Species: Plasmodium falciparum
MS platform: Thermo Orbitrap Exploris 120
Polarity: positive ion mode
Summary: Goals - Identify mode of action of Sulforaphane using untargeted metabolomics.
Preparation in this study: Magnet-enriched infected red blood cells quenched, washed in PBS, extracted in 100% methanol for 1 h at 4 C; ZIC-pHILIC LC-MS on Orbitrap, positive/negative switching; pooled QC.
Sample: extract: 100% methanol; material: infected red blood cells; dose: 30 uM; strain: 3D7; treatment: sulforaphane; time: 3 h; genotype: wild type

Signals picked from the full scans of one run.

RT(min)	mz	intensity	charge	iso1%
11.97	89.107	3.9e5	-	-
11.97	348.773	3.3e5	-	-
11.97	319.161	3.2e5	-	-
11.97	198.149	2.6e5	-	-
11.99	319.072	2.0e6	1	7
11.99	395.215	1.9e6	1	17
11.99	198.085	1.4e6	-	-
11.99	250.093	7.6e5	-	-
11.99	341.054	3.9e5	-	-
11.99	656.253	3.2e5	-	-
11.99	409.173	3.0e5	-	-
11.99	146.165	2.9e5	-	-
11.99	333.169	2.6e5	-	-
11.99	91.095	2.4e5	-	-
12.00	521.163	2.2e6	1	18
12.00	597.161	7.4e5	-	-
12.00	462.851	4.7e5	-	-
12.00	686.230	3.0e5	-	-
12.00	732.250	2.7e5	-	-
12.00	326.049	2.5e5	-	-
12.00	363.036	2.5e5	-	-
12.02	76.039	8.4e5	-	-
12.02	77.944	5.4e5	-	-
12.02	352.701	4.8e5	2	46
12.02	684.683	3.7e5	-	-
12.02	340.242	3.0e5	-	-
12.03	285.145	8.1e5	-	-
12.03	122.081	7.8e5	-	-
12.03	298.097	5.1e5	-	-
12.03	621.384	3.4e5	-	-
12.03	713.339	3.3e5	-	-
12.03	266.220	3.2e5	-	-
12.03	277.199	2.8e5	-	-
12.03	679.481	2.6e5	-	-
12.05	502.251	2.4e6	1	20
12.05	100.112	7.0e5	-	-
12.05	760.536	4.5e5	-	-
12.05	212.090	4.2e5	-	-
12.05	212.102	3.3e5	-	-
12.05	453.316	3.2e5	-	-
